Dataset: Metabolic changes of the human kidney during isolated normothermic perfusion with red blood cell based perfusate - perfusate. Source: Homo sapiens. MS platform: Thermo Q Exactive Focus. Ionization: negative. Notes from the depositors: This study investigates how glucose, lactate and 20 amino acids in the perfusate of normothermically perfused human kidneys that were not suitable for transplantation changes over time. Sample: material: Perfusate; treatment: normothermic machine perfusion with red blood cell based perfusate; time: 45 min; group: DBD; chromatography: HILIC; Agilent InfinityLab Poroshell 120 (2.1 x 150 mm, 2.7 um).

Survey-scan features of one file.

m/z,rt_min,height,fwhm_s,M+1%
239.030,8.21,4.6e4,35,-
228.080,8.21,3.4e4,19,-
207.068,8.22,9.3e4,32,-
229.119,8.23,1.4e5,16,-
116.035,8.23,6.5e4,17,-
285.056,8.23,3.4e4,23,-
220.048,8.23,2.6e5,34,-
147.049,8.23,4.6e4,10,-
71.014,8.24,2.1e5,2,-
119.069,8.24,3.8e4,11,-
363.150,8.25,2.6e5,21,-
263.074,8.26,1.7e5,35,-
203.053,8.26,2.2e5,33,-
328.124,8.26,1.9e5,12,15
96.986,8.26,6.7e4,6,-
326.109,8.26,5.3e4,9,-
292.115,8.26,3.3e4,18,-
399.127,8.27,5.0e4,23,-
432.136,8.27,5.0e4,29,-
158.910,8.27,3.7e4,25,-
84.009,8.28,2.7e5,46,-
227.960,8.28,1.3e5,8,-
138.860,8.28,5.1e4,102,-
308.098,8.29,2.6e5,7,15
213.012,8.29,3.3e4,7,-
210.038,8.30,5.4e4,8,-
415.120,8.30,4.3e4,8,-
178.944,8.31,3.1e4,71,-
125.900,8.32,5.2e4,7,-
181.138,8.33,6.9e4,9,-
215.103,8.33,3.2e4,9,-
279.089,8.33,1.9e5,40,-
281.997,8.33,6.6e4,29,-
266.049,8.33,3.1e4,31,-
346.150,8.35,1.3e5,24,-
312.166,8.35,7.1e4,29,-
105.019,8.35,7.0e4,14,-
279.002,8.35,3.7e4,35,-
71.014,8.36,1.6e5,6,-
125.900,8.36,5.3e4,5,-
71.013,8.37,1.2e5,2,-
375.058,8.37,5.8e4,40,-
215.129,8.38,5.4e4,12,-
147.045,8.38,4.7e4,14,-
353.144,8.38,3.7e4,6,-
127.076,8.39,1.2e5,9,-
285.082,8.40,4.5e4,14,-
141.067,8.40,1.4e5,13,-
96.986,8.40,5.9e4,23,-
267.059,8.41,5.0e4,8,-
365.120,8.42,1.3e5,9,-
838.837,8.42,1.3e5,26,20
368.138,8.42,5.6e4,8,-
472.142,8.42,3.0e4,11,-
181.005,8.45,3.9e4,4,-
125.900,8.48,4.8e4,7,-
181.136,8.48,4.6e4,3,-
135.894,8.50,1.6e5,34,-
180.956,8.50,4.2e4,71,-
119.001,8.50,3.1e4,3,-
348.040,8.51,3.9e4,18,-
284.049,8.52,9.8e4,52,-
173.045,8.53,4.9e4,18,-
125.900,8.53,4.2e4,4,-
144.066,8.55,4.6e4,22,-
119.001,8.56,3.5e4,5,-
71.014,8.57,5.0e4,2,-
346.992,8.58,5.2e4,12,-
411.108,8.58,5.1e4,24,-
125.900,8.58,5.2e4,2,-
153.992,8.58,4.6e4,268,-
157.872,8.58,3.2e4,70,-
417.173,8.60,3.1e4,19,-
305.100,8.62,4.3e4,20,-
119.069,8.62,3.6e4,8,-
187.072,8.63,1.3e5,18,-
212.090,8.63,5.4e4,5,-
125.900,8.64,4.7e4,11,-
226.075,8.67,3.8e4,19,-
171.077,8.67,4.8e4,31,-
270.034,8.68,5.8e4,10,-
96.986,8.71,5.8e4,71,-
284.981,8.71,5.7e4,13,-
105.019,8.74,8.7e4,31,-
119.070,8.75,3.1e4,3,-
119.069,8.77,3.9e4,20,-
155.874,8.80,7.1e4,71,-
287.082,8.83,7.8e4,32,-
245.139,8.84,5.1e4,25,-
125.900,8.84,4.6e4,7,-
119.070,8.84,3.1e4,3,-
201.113,8.87,7.7e4,17,-
119.001,8.88,3.3e4,7,-
123.027,8.88,3.0e4,75,-
144.045,8.88,3.0e4,24,-
125.900,8.90,4.4e4,9,-
137.035,8.91,8.1e4,118,-
308.098,8.92,4.6e4,13,-
310.114,8.93,8.0e4,12,14
158.061,8.93,3.2e4,15,-
177.096,8.94,6.0e4,18,-
227.960,8.94,3.8e4,12,-
129.038,8.96,4.4e4,13,-
178.072,8.96,3.3e4,16,-
162.077,8.97,3.3e4,14,-
119.001,8.97,3.2e4,5,-
287.081,9.01,9.4e4,33,-
119.000,9.01,3.8e4,9,-
304.070,9.01,3.5e4,22,-
214.021,9.03,4.0e4,59,-
150.039,9.03,3.8e4,17,-
306.086,9.03,1.3e5,40,-
176.983,9.03,7.0e4,99,-
125.900,9.04,3.4e4,5,-
154.965,9.04,1.4e5,14,-
140.986,9.04,9.4e4,49,-
119.069,9.04,3.8e4,13,-
330.122,9.05,3.3e4,23,-
434.115,9.09,6.5e4,14,-
243.135,9.09,4.9e4,50,-
339.093,9.10,1.8e5,26,13
431.140,9.10,7.0e4,17,-
125.900,9.12,3.1e4,5,-
140.986,9.12,9.7e4,5,-
216.853,9.16,5.8e4,2,-
125.900,9.19,3.0e4,7,-
140.986,9.19,8.7e4,4,-
375.069,9.19,6.0e4,22,-
211.082,9.21,3.2e4,23,-
402.088,9.22,1.7e5,23,-
399.114,9.22,8.9e4,29,-
292.115,9.27,5.7e4,33,-
119.001,9.27,3.6e4,7,-
140.986,9.27,9.9e4,14,-
464.108,9.28,4.4e4,14,-
114.020,9.28,3.7e4,119,-
186.060,9.30,4.8e4,14,-
141.067,9.32,3.6e4,18,-
270.034,9.34,4.4e4,14,-
129.039,9.34,3.0e4,42,-
328.124,9.40,3.3e4,39,-
218.103,9.41,3.3e4,52,-
214.859,9.44,3.8e4,2,-
216.853,9.45,2.5e5,4,-
159.939,9.45,1.2e5,10,-
115.921,9.45,8.4e4,21,-
143.915,9.45,5.4e4,8,-
262.069,9.45,5.2e4,15,-
217.853,9.45,5.0e4,4,-
156.944,9.45,3.9e4,5,-
171.947,9.45,3.2e4,5,-
117.075,9.45,8.0e4,20,-
135.030,9.45,4.1e4,7,-
105.019,9.48,1.8e5,30,-
467.152,9.48,4.9e4,15,-
310.009,9.49,4.7e4,15,-
135.029,9.49,3.8e4,3,-
202.048,9.49,3.1e4,11,-
411.093,9.50,1.1e5,15,-
198.074,9.50,5.1e4,19,-
131.037,9.50,3.1e4,15,-
265.044,9.50,3.1e4,16,-
105.019,9.51,1.9e5,2,-
210.981,9.52,3.2e4,13,-
126.003,9.52,1.7e5,14,-
271.004,9.52,7.1e4,10,-
206.010,9.53,6.8e4,15,-
119.070,9.54,3.9e4,11,-
125.010,9.54,7.5e4,14,-
135.030,9.55,5.0e4,3,-
164.000,9.55,3.5e4,13,-
229.119,9.59,1.8e5,87,-
135.029,9.59,6.7e4,3,-
105.019,9.61,2.1e5,7,-
216.853,9.62,7.1e4,2,-
332.083,9.63,2.4e5,96,-
196.059,9.65,4.9e4,13,-
105.019,9.67,2.3e5,2,-
157.976,9.72,5.3e4,105,-
105.019,9.73,2.4e5,3,-
135.030,9.74,1.3e5,8,-
346.992,9.76,2.2e5,14,-
135.030,9.76,1.3e5,2,-
119.001,9.76,4.0e4,6,-
119.071,9.77,3.2e4,7,-
91.003,9.78,5.1e4,53,-
119.947,9.79,3.4e4,33,-
213.013,9.82,5.7e4,25,-
147.049,9.83,1.0e5,73,-
173.957,9.84,4.3e4,86,-
158.989,9.84,3.7e4,55,-
101.981,9.86,5.2e4,31,-
144.975,9.88,3.3e4,29,-
154.947,9.88,5.1e4,43,-
143.991,9.88,4.3e4,36,-
216.853,9.90,3.8e4,5,-
140.971,9.90,3.1e4,26,-
119.000,9.92,4.6e4,15,-
118.927,9.92,4.1e4,26,-
368.081,9.93,1.9e5,124,-
428.102,9.93,1.5e5,84,19
145.098,9.93,1.2e5,145,-
232.979,9.93,7.4e4,90,-
120.012,9.93,4.7e4,24,-
116.035,9.95,6.0e4,79,-
224.096,9.95,7.0e4,120,-
119.069,9.95,4.7e4,18,-
450.085,9.96,5.0e4,45,-
96.986,9.96,4.5e4,6,-
140.972,9.97,3.5e4,15,-
235.973,9.97,2.8e5,63,-
149.045,9.98,9.7e4,39,-
220.971,9.98,6.2e4,96,-
181.009,9.99,7.6e4,68,-
189.997,9.99,6.2e4,25,-
223.020,9.99,1.5e5,45,-
119.000,10.00,4.8e4,17,-
119.070,10.00,3.7e4,6,-
222.134,10.00,3.7e4,12,-
220.007,10.01,3.4e4,27,-
141.063,10.02,3.0e4,6,-
187.072,10.03,1.0e5,42,-
98.967,10.03,6.1e4,134,-
217.003,10.06,1.1e5,52,-
119.001,10.06,4.1e4,7,-
245.043,10.09,5.8e4,11,-
225.061,10.10,3.6e4,25,-
96.986,10.11,4.6e4,33,-
173.072,10.12,4.6e4,192,-
201.025,10.13,1.0e5,55,-
287.081,10.13,9.4e4,45,-
326.109,10.15,3.9e4,23,-
236.971,10.16,1.6e5,70,-
140.986,10.16,4.6e4,3,-
243.055,10.16,3.8e4,17,-
160.061,10.17,7.1e4,98,-
124.025,10.17,3.3e4,19,-
123.027,10.18,3.2e4,4,-
278.981,10.21,4.8e4,14,-
216.853,10.21,4.4e4,2,-
118.927,10.21,3.3e4,10,-
122.032,10.21,3.2e4,5,-
140.986,10.22,5.1e4,36,-
122.032,10.24,3.5e4,2,-
72.993,10.26,3.7e4,36,-
171.066,10.27,1.6e5,34,11
122.033,10.28,3.7e4,2,-
154.965,10.31,1.7e5,13,-
158.046,10.31,1.3e5,39,-
119.070,10.31,4.7e4,10,-
118.927,10.31,3.0e4,3,-
119.000,10.33,4.4e4,13,-
119.070,10.34,4.1e4,8,-
122.033,10.34,3.7e4,4,-
128.035,10.36,2.4e5,30,-
122.032,10.36,3.6e4,2,-
130.051,10.37,6.1e4,16,-
308.060,10.37,5.7e4,50,-
144.030,10.37,5.5e4,48,-
244.055,10.37,3.7e4,19,-
216.853,10.37,3.1e4,5,-
125.900,10.37,3.1e4,12,-
308.098,10.39,4.4e4,23,-
177.077,10.39,3.5e4,31,-
201.113,10.39,4.0e4,24,-
166.022,10.40,2.6e5,38,7
304.078,10.40,6.2e4,104,-
143.915,10.40,5.7e4,38,-
248.989,10.40,3.5e4,41,-
392.042,10.40,3.2e4,64,-
375.126,10.40,1.0e5,13,-
132.923,10.40,8.6e4,14,-
298.114,10.40,5.0e4,17,-
364.019,10.40,4.4e4,10,-
170.043,10.41,2.0e5,13,-
187.965,10.41,1.3e5,13,-
184.028,10.42,8.0e4,12,-
122.032,10.42,3.9e4,3,-
203.028,10.42,2.5e5,11,-
191.056,10.43,7.9e4,37,-
264.001,10.43,3.2e4,13,-
118.927,10.43,3.2e4,9,-
116.921,10.44,4.7e4,14,-
158.046,10.44,1.2e5,2,-
143.071,10.44,7.6e4,151,-
157.970,10.44,4.6e4,22,-
304.052,10.45,8.5e4,14,-
405.136,10.45,3.1e4,10,-
200.054,10.46,5.1e4,13,-
292.016,10.46,4.1e4,13,-
184.994,10.47,4.3e4,69,-
151.026,10.47,1.6e5,126,-
158.046,10.47,1.2e5,3,-
259.091,10.48,3.6e4,9,-
202.945,10.49,3.7e4,32,-
186.077,10.49,8.8e4,53,-
231.087,10.49,5.0e4,25,-
160.081,10.50,3.2e4,18,-
370.060,10.51,9.0e4,48,-
123.989,10.51,7.5e4,136,-
615.174,10.52,4.1e4,43,-
173.093,10.52,3.9e4,22,-
122.033,10.54,4.7e4,7,-
158.046,10.54,1.1e5,15,-
142.979,10.54,5.9e4,34,-
142.996,10.55,6.6e4,36,-
195.905,10.56,1.5e5,45,-
192.911,10.56,5.5e4,41,-
272.062,10.56,5.3e4,104,-
118.927,10.56,3.1e4,7,-
215.039,10.57,4.2e4,9,-
417.148,10.58,3.6e4,9,-
130.062,10.60,2.2e5,10,-
122.032,10.60,3.8e4,2,-
125.900,10.62,3.3e4,11,-
261.134,10.64,4.7e4,18,-
555.153,10.66,8.1e4,41,-
143.035,10.66,7.4e4,21,-
284.919,10.66,5.5e4,42,-
196.902,10.66,3.9e4,41,-
249.986,10.66,3.4e4,41,-
157.050,10.66,1.5e5,95,-
122.032,10.66,4.7e4,5,-
96.986,10.66,4.4e4,7,-
215.092,10.66,3.3e4,28,-
233.103,10.67,4.0e4,15,-
235.953,10.69,1.4e5,31,-
173.045,10.69,7.5e4,22,-
280.028,10.69,8.7e4,7,-
404.104,10.69,7.0e4,20,-
217.071,10.70,3.5e4,16,-
277.054,10.70,3.2e4,14,-
395.012,10.71,1.5e5,7,18
203.056,10.71,1.1e5,11,-
280.103,10.71,4.7e4,9,-
377.001,10.71,4.6e4,6,-
394.016,10.71,4.5e4,4,-
219.087,10.71,4.2e4,9,-
237.949,10.71,4.0e4,17,-
221.047,10.71,3.3e4,12,-
389.038,10.71,2.7e5,7,17
298.028,10.71,1.0e5,9,-
388.041,10.71,7.5e4,5,-
159.030,10.71,6.8e4,16,-
241.053,10.71,6.1e4,10,-
482.136,10.71,4.8e4,14,-
292.114,10.71,3.8e4,5,-
263.113,10.72,5.5e4,12,-
152.986,10.72,4.0e4,15,-
203.092,10.72,3.7e4,12,-
158.993,10.72,3.3e4,34,-
249.098,10.73,3.7e4,10,-
202.012,10.73,3.2e4,5,-
205.035,10.74,1.5e5,11,-
175.024,10.74,1.3e5,10,-
188.101,10.74,4.0e4,11,-
219.051,10.74,3.1e4,12,-
161.913,10.74,7.6e4,7,-
240.000,10.74,4.2e4,7,-
381.052,10.75,6.2e4,8,-
189.040,10.76,6.4e4,20,-
247.039,10.76,4.2e4,7,-
122.033,10.76,4.0e4,7,-
319.030,10.77,9.3e4,11,-
98.972,10.77,8.9e4,32,-
258.046,10.77,4.2e4,5,-
233.023,10.77,3.3e4,12,-
195.123,10.77,6.0e4,10,-
146.017,10.77,3.6e4,7,-
74.025,10.78,1.8e5,13,-
223.043,10.78,1.5e5,9,-
401.129,10.78,8.1e4,17,21
127.051,10.78,6.9e4,12,-
161.009,10.78,6.3e4,9,-
420.099,10.78,5.6e4,7,-
341.109,10.78,4.6e4,18,-
96.986,10.78,3.9e4,10,-
214.965,10.78,1.1e5,7,-
461.077,10.78,7.5e4,9,-
292.982,10.78,3.2e4,8,-
125.900,10.78,3.0e4,3,-
238.941,10.79,9.6e4,9,-
295.976,10.79,7.3e4,7,22
335.074,10.79,6.9e4,6,-
401.099,10.79,5.9e4,6,-
368.959,10.79,5.5e4,6,-
370.957,10.79,5.0e4,6,-
543.105,10.79,3.6e4,7,-
168.980,10.80,7.3e4,54,-
222.046,10.80,4.0e4,10,-
75.009,10.80,3.7e4,24,-
138.970,10.81,1.3e5,9,-
243.049,10.81,7.3e4,13,-
119.069,10.81,5.2e4,10,-
207.014,10.81,4.3e4,8,-
85.029,10.81,2.1e5,3,-
139.016,10.81,1.6e5,21,-
182.997,10.81,1.1e5,20,-
453.101,10.81,9.7e4,8,-
497.127,10.81,4.8e4,7,-
